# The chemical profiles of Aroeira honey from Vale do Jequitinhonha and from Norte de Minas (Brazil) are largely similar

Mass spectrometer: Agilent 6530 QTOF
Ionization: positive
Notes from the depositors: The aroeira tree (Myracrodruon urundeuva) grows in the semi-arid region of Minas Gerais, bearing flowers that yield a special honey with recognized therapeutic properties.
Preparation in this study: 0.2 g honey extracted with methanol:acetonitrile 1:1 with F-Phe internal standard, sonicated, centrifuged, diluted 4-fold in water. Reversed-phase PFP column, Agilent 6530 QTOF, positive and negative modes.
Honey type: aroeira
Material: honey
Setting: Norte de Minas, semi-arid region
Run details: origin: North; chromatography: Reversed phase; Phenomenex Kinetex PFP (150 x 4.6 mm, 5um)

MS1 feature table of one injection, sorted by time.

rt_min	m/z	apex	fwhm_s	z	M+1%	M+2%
10.10	132.045	1.9e3	9	-	-	-
10.10	127.039	1.4e3	12	-	-	-
10.10	160.079	1.2e3	4	-	-	-
10.10	129.101	1.2e3	6	-	-	-
10.10	382.150	9.9e2	6	-	-	-
10.10	123.118	9.8e2	12	-	-	-
10.10	289.127	9.7e2	20	-	-	-
10.10	162.113	8.7e2	18	-	-	-
10.11	311.114	3.0e3	7	-	-	-
10.11	175.086	2.4e3	5	-	-	-
10.11	383.098	2.1e3	4	1	30	-
10.11	259.155	1.5e3	11	-	-	-
10.11	133.065	1.3e3	4	-	-	-
10.11	104.107	1.1e3	21	-	-	-
10.11	176.072	1.1e3	6	-	-	-
10.11	255.111	1.0e3	4	-	-	-
10.11	231.079	9.0e2	5	-	-	-
10.11	289.122	8.9e2	6	-	-	-
10.12	194.082	3.0e3	4	-	-	-
10.12	377.176	1.2e3	9	-	-	-
10.12	271.115	9.6e2	5	-	-	-
10.12	347.122	2.1e3	39	-	-	-
10.12	383.101	1.8e3	4	1	37	-
10.12	294.135	1.5e3	3	-	-	-
10.12	136.077	1.4e3	7	-	-	-
10.12	300.122	1.3e3	5	-	-	-
10.12	423.087	1.3e3	4	-	-	-
10.12	150.091	1.3e3	5	-	-	-
10.12	141.959	1.3e3	31	-	-	-
10.12	137.061	9.2e2	28	-	-	-
10.13	367.075	2.8e3	7	-	-	-
10.13	476.306	2.0e3	4	-	-	-
10.13	148.075	1.2e3	6	-	-	-
10.13	314.128	1.1e3	4	-	-	-
10.13	300.127	1.1e3	4	-	-	-
10.13	207.033	9.6e2	5	-	-	-
10.13	108.915	9.0e2	7	-	-	-
10.14	119.087	9.4e2	12	-	-	-
10.14	103.054	9.2e2	7	-	-	-
10.15	333.187	2.4e3	8	-	-	-
10.15	459.282	1.7e3	3	-	-	-
10.15	121.087	1.3e3	7	-	-	-
10.15	385.141	1.2e3	7	-	-	-
10.15	152.981	1.0e3	8	-	-	-
10.15	249.113	8.6e2	5	-	-	-
10.16	110.976	1.9e3	9	-	-	-
10.16	114.092	1.4e3	6	-	-	-
10.16	273.184	1.4e3	12	-	-	-
10.16	349.182	1.1e3	4	-	-	-
10.16	369.068	8.7e2	6	-	-	-
10.17	446.798	8.9e2	11	-	-	-
10.17	227.111	2.7e3	8	-	-	-
10.17	162.092	1.5e3	7	-	-	-
10.18	455.182	2.3e3	4	1	27	-
10.18	180.102	1.8e3	5	-	-	-
10.18	109.065	1.4e3	9	-	-	-
10.18	134.060	1.1e3	4	-	-	-
10.18	163.122	1.0e3	5	-	-	-
10.18	211.029	9.6e2	5	-	-	-
10.18	127.071	9.4e2	3	-	-	-
10.19	309.161	3.3e3	4	-	-	-
10.19	315.157	2.1e3	8	-	-	-
10.19	382.149	1.3e3	9	-	-	-
10.19	150.122	1.2e3	5	-	-	-
10.19	257.132	9.1e2	4	-	-	-
10.20	348.107	1.8e3	8	-	-	-
10.20	150.127	1.4e3	17	-	-	-
10.20	353.149	1.1e3	8	-	-	-
10.20	308.114	9.4e2	6	-	-	-
10.21	495.241	1.9e3	3	-	-	-
10.21	215.125	1.5e3	7	-	-	-
10.21	414.168	8.5e2	3	-	-	-
10.22	122.129	9.8e2	10	-	-	-
10.23	283.106	1.1e3	3	-	-	-
10.23	144.102	1.0e3	27	-	-	-
10.23	943.992	1.0e3	51	-	-	-
10.23	262.111	1.0e3	9	-	-	-
10.24	420.157	2.8e3	4	1	29	-
10.24	244.942	1.8e3	16	-	-	-
10.24	209.152	1.4e3	4	-	-	-
10.24	241.097	1.2e3	6	-	-	-
10.24	126.948	1.1e3	5	-	-	-
10.24	150.095	8.6e2	5	-	-	-
10.25	269.132	1.2e3	5	-	-	-
10.25	223.065	1.0e3	6	-	-	-
10.25	309.119	9.5e2	5	-	-	-
10.25	257.137	8.8e2	3	-	-	-
10.26	153.138	1.3e3	4	-	-	-
10.26	261.044	1.1e3	15	-	-	-
10.26	325.123	1.0e3	6	-	-	-
10.26	273.099	9.8e2	10	-	-	-
10.27	245.080	1.1e3	7	-	-	-
10.27	122.054	9.2e2	13	-	-	-
10.28	158.060	3.0e3	5	-	-	-
10.28	159.069	1.5e3	4	-	-	-
10.28	100.933	1.6e3	7	-	-	-
10.28	201.124	1.5e3	17	-	-	-
10.28	197.072	9.7e2	11	-	-	-
10.28	160.075	9.3e2	5	-	-	-
10.29	152.903	1.5e3	23	-	-	-
10.29	135.117	1.1e3	4	-	-	-
10.29	179.142	1.0e3	4	-	-	-
10.29	116.071	1.0e3	4	-	-	-
10.29	338.094	9.7e2	6	-	-	-
10.29	133.102	9.4e2	12	-	-	-
10.30	240.943	3.4e3	317	-	-	-
10.30	149.096	2.9e3	6	-	-	-
10.30	121.029	2.5e3	50	-	-	-
10.30	119.086	1.7e3	6	-	-	-
10.30	441.803	1.4e3	12	-	-	-
10.30	165.127	1.3e3	5	-	-	-
10.30	167.107	1.2e3	6	-	-	-
10.30	399.223	1.2e3	5	-	-	-
10.30	297.096	1.1e3	5	-	-	-
10.30	300.216	1.1e3	5	-	-	-
10.30	111.089	1.1e3	6	-	-	-
10.30	147.117	1.1e3	14	-	-	-
10.30	161.132	9.6e2	11	-	-	-
10.30	151.077	9.2e2	5	-	-	-
10.31	135.044	2.4e3	10	-	-	-
10.31	217.106	1.3e3	11	-	-	-
10.31	305.156	1.2e3	19	-	-	-
10.31	313.177	1.1e3	21	-	-	-
10.31	414.273	1.1e3	17	-	-	-
10.31	347.166	1.1e3	10	-	-	-
10.31	303.150	1.1e3	7	-	-	-
10.32	416.251	1.8e3	4	-	-	-
10.32	121.100	1.5e3	8	-	-	-
10.32	363.111	9.8e2	11	-	-	-
10.32	270.111	9.0e2	4	-	-	-
10.32	369.060	8.5e2	6	-	-	-
10.33	356.112	2.8e3	4	1	24	-
10.33	133.928	1.9e3	20	-	-	-
10.33	288.123	1.9e3	5	-	-	-
10.33	109.071	1.3e3	4	-	-	-
10.33	279.160	1.3e3	19	-	-	-
10.33	388.133	1.1e3	12	-	-	-
10.33	122.058	1.0e3	4	-	-	-
10.33	365.107	8.9e2	6	-	-	-
10.34	149.057	1.9e3	6	-	-	-
10.34	134.098	1.2e3	7	-	-	-
10.34	265.024	1.1e3	15	-	-	-
10.34	308.111	1.1e3	3	-	-	-
10.34	132.101	9.8e2	6	-	-	-
10.34	140.954	9.3e2	12	-	-	-
10.35	367.130	1.8e3	5	-	-	-
10.35	477.824	1.0e3	14	-	-	-
10.36	137.094	9.3e2	13	-	-	-
10.36	128.144	8.5e2	9	-	-	-
10.37	217.108	1.2e3	10	-	-	-
10.38	283.110	2.0e3	5	-	-	-
10.38	241.110	1.1e3	9	-	-	-
10.38	435.180	9.3e2	5	-	-	-
10.39	126.968	1.5e3	10	-	-	-
10.39	144.080	1.1e3	7	-	-	-
10.39	141.002	1.1e3	3	-	-	-
10.39	105.034	1.0e3	15	-	-	-
10.39	441.299	8.9e2	36	-	-	-
10.39	446.795	1.2e3	11	-	-	-
10.39	122.129	1.1e3	7	-	-	-
10.39	131.083	1.1e3	9	-	-	-
10.39	109.028	9.0e2	11	-	-	-
10.40	189.128	1.6e3	7	-	-	-
10.40	441.803	1.2e3	20	-	-	-
10.40	223.065	8.9e2	11	-	-	-
10.41	186.149	1.3e3	7	-	-	-
10.41	227.116	9.4e2	5	-	-	-
10.41	127.038	9.0e2	10	-	-	-
10.42	347.120	2.5e3	9	-	-	-
10.42	123.081	2.4e3	8	-	-	-
10.42	121.101	1.8e3	5	-	-	-
10.42	267.116	1.1e3	5	-	-	-
10.43	207.101	1.1e3	11	-	-	-
10.43	349.180	1.0e3	11	-	-	-
10.43	249.112	8.6e2	6	-	-	-
10.43	307.109	8.5e2	13	-	-	-
10.44	114.092	1.9e3	9	-	-	-
10.44	520.335	1.5e3	5	-	-	-
10.44	356.176	1.4e3	3	-	-	-
10.44	503.305	1.4e3	4	-	-	-
10.44	309.097	1.2e3	7	-	-	-
10.44	126.950	1.0e3	17	-	-	-
10.44	185.072	1.7e3	5	-	-	-
10.44	111.045	1.2e3	12	-	-	-
10.44	215.128	9.9e2	7	-	-	-
10.44	414.266	8.7e2	4	-	-	-
10.44	104.107	8.5e2	7	-	-	-
10.45	195.033	3.0e3	7	-	-	-
10.45	371.157	1.8e3	5	-	-	-
10.45	170.996	1.2e3	4	-	-	-
10.45	234.149	1.2e3	8	-	-	-
10.45	150.110	1.1e3	9	-	-	-
10.45	407.226	1.1e3	5	-	-	-
10.45	265.103	9.9e2	8	-	-	-
10.46	124.992	1.9e3	6	-	-	-
10.46	123.117	1.8e3	12	-	-	-
10.46	229.016	1.6e3	8	-	-	-
10.46	219.061	1.3e3	6	-	-	-
10.46	111.088	1.3e3	8	-	-	-
10.46	313.171	1.1e3	7	-	-	-
